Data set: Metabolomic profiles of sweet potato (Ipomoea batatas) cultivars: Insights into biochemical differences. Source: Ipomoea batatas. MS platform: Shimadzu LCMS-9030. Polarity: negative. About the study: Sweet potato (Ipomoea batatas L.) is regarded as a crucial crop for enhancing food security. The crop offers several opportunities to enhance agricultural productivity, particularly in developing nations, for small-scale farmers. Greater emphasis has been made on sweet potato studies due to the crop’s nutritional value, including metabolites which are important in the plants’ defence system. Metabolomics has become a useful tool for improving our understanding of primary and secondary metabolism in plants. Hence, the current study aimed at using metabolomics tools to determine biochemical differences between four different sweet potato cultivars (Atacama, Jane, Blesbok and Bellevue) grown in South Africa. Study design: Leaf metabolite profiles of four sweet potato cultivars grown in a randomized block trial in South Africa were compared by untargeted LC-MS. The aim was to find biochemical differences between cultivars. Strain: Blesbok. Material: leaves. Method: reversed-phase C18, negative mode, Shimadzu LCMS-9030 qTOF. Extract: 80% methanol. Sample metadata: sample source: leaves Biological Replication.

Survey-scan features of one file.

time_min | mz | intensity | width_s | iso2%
0.08 | 145.9305 | 8.4e2 | 3 | -
0.10 | 162.8387 | 8.1e2 | 8 | -
0.49 | 219.8456 | 1.0e3 | 1 | -
0.50 | 226.9659 | 1.7e3 | 1 | -
0.50 | 162.8386 | 1.5e3 | 1 | -
0.50 | 160.8417 | 1.4e3 | 1 | -
0.50 | 275.9067 | 9.3e2 | 2 | -
0.50 | 408.9347 | 8.9e2 | 1 | -
0.50 | 288.9367 | 8.2e2 | 4 | -
0.50 | 322.9422 | 2.2e3 | 1 | -
0.50 | 340.9467 | 1.9e3 | 1 | -
0.51 | 378.9089 | 1.4e3 | 2 | -
0.51 | 495.9092 | 1.3e3 | 1 | -
0.51 | 389.8870 | 1.2e3 | 1 | -
0.51 | 390.8923 | 1.1e3 | 1 | -
0.51 | 458.8713 | 1.1e3 | 2 | -
0.51 | 324.9393 | 8.1e2 | 1 | -
0.51 | 380.9270 | 2.1e3 | 2 | -
0.51 | 494.9073 | 1.9e3 | 1 | -
0.51 | 376.9108 | 1.8e3 | 2 | -
0.51 | 418.8901 | 1.7e3 | 2 | -
0.51 | 496.9068 | 1.2e3 | 2 | -
0.51 | 377.9124 | 1.0e3 | 2 | -
0.51 | 236.9330 | 8.0e2 | 2 | -
0.51 | 289.9491 | 7.9e2 | 1 | -
0.51 | 454.9276 | 1.2e3 | 1 | -
0.51 | 265.9289 | 9.0e2 | 1 | -
0.52 | 402.9177 | 1.6e3 | 3 | -
0.52 | 654.8850 | 1.4e3 | 2 | -
0.52 | 657.8844 | 1.2e3 | 1 | -
0.52 | 490.8939 | 9.0e2 | 1 | -
0.52 | 626.8875 | 2.0e3 | 2 | -
0.52 | 703.8862 | 1.4e3 | 2 | -
0.52 | 655.8855 | 1.3e3 | 2 | -
0.52 | 631.8872 | 1.2e3 | 1 | -
0.52 | 745.8780 | 1.0e3 | 1 | -
0.52 | 586.9061 | 3.4e3 | 2 | -
0.52 | 515.9045 | 2.8e3 | 2 | -
0.52 | 628.8860 | 2.6e3 | 2 | -
0.52 | 516.9017 | 2.2e3 | 2 | 38
0.52 | 760.8760 | 2.0e3 | 1 | 51
0.52 | 902.8510 | 1.9e3 | 2 | 75
0.52 | 787.8695 | 1.8e3 | 1 | -
0.52 | 629.8868 | 1.7e3 | 2 | -
0.52 | 788.8697 | 1.6e3 | 2 | 62
0.52 | 656.8827 | 1.5e3 | 2 | -
0.52 | 674.8894 | 1.3e3 | 1 | -
0.52 | 786.8713 | 1.1e3 | 1 | -
0.52 | 872.8601 | 1.0e3 | 1 | -
0.52 | 742.8683 | 9.0e2 | 1 | -
0.52 | 744.8735 | 8.8e2 | 1 | -
0.52 | 760.3782 | 8.6e2 | 1 | -
0.52 | 830.8635 | 8.1e2 | 1 | -
0.52 | 615.9018 | 8.0e2 | 1 | -
0.53 | 587.9074 | 2.7e3 | 2 | -
0.53 | 558.9095 | 2.1e3 | 1 | -
0.53 | 874.8548 | 2.1e3 | 1 | 48
0.53 | 560.9089 | 2.0e3 | 2 | -
0.53 | 627.8874 | 1.9e3 | 2 | -
0.53 | 702.8862 | 1.7e3 | 2 | -
0.53 | 559.9133 | 1.7e3 | 1 | -
0.53 | 672.8870 | 1.7e3 | 1 | -
0.53 | 731.8834 | 1.6e3 | 1 | -
0.53 | 645.8971 | 1.6e3 | 1 | -
0.53 | 931.8473 | 1.6e3 | 1 | -
0.53 | 646.8954 | 1.4e3 | 2 | 39
0.53 | 845.8587 | 1.4e3 | 1 | -
0.53 | 630.8859 | 1.4e3 | 2 | -
0.53 | 732.8791 | 1.4e3 | 1 | -
0.53 | 900.8488 | 1.2e3 | 1 | -
0.53 | 817.8645 | 1.2e3 | 1 | -
0.53 | 561.9109 | 1.2e3 | 2 | -
0.53 | 616.9006 | 1.2e3 | 2 | 54
0.53 | 959.8398 | 1.1e3 | 1 | 93
0.53 | 614.9013 | 1.1e3 | 1 | -
0.53 | 844.8614 | 1.1e3 | 1 | -
0.53 | 987.8318 | 1.1e3 | 1 | -
0.53 | 675.8888 | 1.0e3 | 1 | -
0.53 | 658.8820 | 1.0e3 | 1 | -
0.53 | 944.8395 | 9.7e2 | 1 | -
0.53 | 958.8347 | 8.6e2 | 1 | -
0.53 | 917.8412 | 8.3e2 | 1 | -
0.53 | 848.8588 | 8.1e2 | 1 | -
0.53 | 731.3819 | 7.8e2 | 1 | -
0.53 | 759.8759 | 2.0e3 | 1 | -
0.53 | 730.8816 | 1.8e3 | 2 | -
0.53 | 846.8590 | 1.4e3 | 2 | -
0.53 | 901.8535 | 1.3e3 | 1 | -
0.53 | 701.8873 | 1.2e3 | 2 | -
0.53 | 700.8839 | 9.1e2 | 2 | -
0.53 | 831.8550 | 9.1e2 | 1 | -
0.53 | 759.3771 | 7.9e2 | 1 | -
0.53 | 716.8795 | 7.8e2 | 1 | -
0.54 | 844.8362 | 1.5e3 | 1 | -
0.54 | 710.8481 | 8.2e2 | 1 | -
0.54 | 672.8669 | 3.0e3 | 1 | -
0.54 | 671.8666 | 1.8e3 | 1 | -
0.54 | 511.8829 | 1.6e3 | 1 | -
0.54 | 674.8648 | 1.3e3 | 1 | -
0.54 | 645.8707 | 1.3e3 | 1 | -
0.54 | 624.8617 | 1.0e3 | 1 | -
0.54 | 396.9010 | 3.0e3 | 1 | -
0.54 | 470.9016 | 2.9e3 | 1 | -
0.54 | 510.8810 | 2.2e3 | 1 | -
0.54 | 512.8801 | 2.1e3 | 1 | -
0.54 | 668.8431 | 1.7e3 | 1 | -
0.54 | 398.8988 | 1.6e3 | 1 | -
0.54 | 397.9018 | 1.3e3 | 1 | -
0.55 | 726.8091 | 2.6e3 | 1 | -
0.55 | 526.8664 | 2.5e3 | 1 | 87
0.55 | 669.8456 | 1.2e3 | 1 | -
0.55 | 278.9156 | 1.1e3 | 1 | -
0.55 | 476.8600 | 9.2e2 | 1 | -
0.55 | 216.9695 | 8.3e2 | 2 | -
0.55 | 810.7641 | 1.5e3 | 1 | -
0.55 | 358.9190 | 1.5e3 | 2 | -
0.55 | 357.9224 | 1.3e3 | 1 | -
0.55 | 560.8197 | 1.1e3 | 1 | -
0.55 | 611.8292 | 1.1e3 | 1 | -
0.55 | 752.8035 | 1.0e3 | 1 | -
0.55 | 200.9736 | 8.5e2 | 3 | -
0.55 | 362.8768 | 8.0e2 | 2 | -
0.55 | 356.9206 | 3.0e3 | 1 | -
0.55 | 808.7547 | 2.1e3 | 1 | -
0.55 | 722.7852 | 2.1e3 | 1 | -
0.55 | 444.8795 | 2.0e3 | 1 | -
0.55 | 382.1364 | 1.3e3 | 2 | -
0.55 | 130.9832 | 1.2e3 | 3 | -
0.55 | 806.7453 | 1.2e3 | 1 | -
0.55 | 234.9352 | 1.2e3 | 1 | -
0.55 | 424.9081 | 1.0e3 | 1 | -
0.55 | 646.7806 | 8.2e2 | 1 | -
0.56 | 608.8052 | 3.2e3 | 1 | 79
0.56 | 430.8532 | 1.8e3 | 1 | -
0.56 | 694.7664 | 1.7e3 | 1 | -
0.56 | 692.7669 | 1.3e3 | 1 | -
0.56 | 684.7381 | 1.1e3 | 1 | -
0.56 | 261.9535 | 9.5e2 | 1 | -
0.56 | 226.9655 | 9.2e2 | 1 | -
0.56 | 332.8604 | 7.8e2 | 1 | -
0.56 | 494.8239 | 1.5e3 | 1 | -
0.56 | 402.8326 | 1.4e3 | 1 | -
0.56 | 514.8171 | 1.3e3 | 1 | -
0.56 | 148.9495 | 1.1e3 | 2 | -
0.56 | 234.9082 | 9.3e2 | 1 | -
0.56 | 400.8337 | 2.4e3 | 1 | -
0.56 | 316.8723 | 1.5e3 | 1 | -
0.56 | 232.9109 | 1.4e3 | 2 | -
0.56 | 296.8825 | 1.4e3 | 1 | -
0.56 | 457.8719 | 1.2e3 | 1 | -
0.56 | 625.7935 | 1.1e3 | 1 | -
0.56 | 484.7970 | 7.9e2 | 1 | -
0.57 | 427.8537 | 3.2e3 | 1 | 47
0.57 | 343.8920 | 2.5e3 | 1 | -
0.57 | 128.9591 | 2.3e3 | 2 | -
0.57 | 417.8244 | 1.2e3 | 2 | -
0.57 | 401.0170 | 1.2e3 | 2 | -
0.57 | 446.8411 | 9.4e2 | 3 | -
0.57 | 361.0114 | 8.8e2 | 1 | -
0.57 | 345.8899 | 8.1e2 | 2 | -
0.57 | 175.9684 | 2.1e3 | 2 | -
0.57 | 259.9303 | 1.6e3 | 2 | -
0.57 | 397.8337 | 7.8e2 | 1 | -
0.58 | 415.1465 | 3.4e3 | 2 | -
0.58 | 145.9492 | 2.4e3 | 2 | -
0.58 | 444.8431 | 1.8e3 | 1 | -
0.58 | 419.8221 | 1.0e3 | 1 | -
0.58 | 313.8727 | 9.2e2 | 2 | -
0.58 | 545.1137 | 2.0e3 | 2 | -
0.58 | 333.8635 | 7.8e2 | 2 | -
0.59 | 225.0616 | 3.2e3 | 4 | -
0.59 | 461.0476 | 2.6e3 | 2 | -
0.59 | 299.0986 | 2.2e3 | 2 | -
0.59 | 463.0456 | 1.1e3 | 2 | -
0.59 | 488.0672 | 1.9e3 | 2 | -
0.59 | 253.0929 | 1.5e3 | 3 | -
0.60 | 446.1523 | 1.7e3 | 1 | -
0.60 | 146.0456 | 1.5e3 | 5 | -
0.60 | 135.9207 | 9.8e2 | 2 | -
0.60 | 371.1201 | 2.7e3 | 2 | -
0.60 | 421.0762 | 2.5e3 | 3 | -
0.60 | 339.0171 | 2.0e3 | 2 | -
0.60 | 192.9587 | 1.2e3 | 2 | -
0.60 | 561.9999 | 9.0e2 | 2 | -
0.60 | 161.0451 | 2.6e3 | 4 | -
0.60 | 209.9489 | 2.3e3 | 2 | -
0.60 | 289.0698 | 1.6e3 | 3 | -
0.60 | 451.0182 | 1.4e3 | 5 | -
0.60 | 276.0324 | 1.3e3 | 3 | -
0.60 | 149.0451 | 1.1e3 | 1 | -
0.60 | 401.1303 | 8.6e2 | 3 | -
0.61 | 478.0379 | 2.6e3 | 4 | 56
0.61 | 316.0888 | 1.7e3 | 4 | -
0.61 | 276.0342 | 1.3e3 | 2 | -
0.61 | 453.0161 | 1.1e3 | 6 | -
0.61 | 578.9886 | 1.1e3 | 4 | -
0.61 | 207.0509 | 2.7e3 | 6 | -
0.61 | 551.9709 | 8.6e2 | 4 | -
0.62 | 607.2100 | 2.2e3 | 3 | -
0.62 | 552.0748 | 8.8e2 | 3 | -
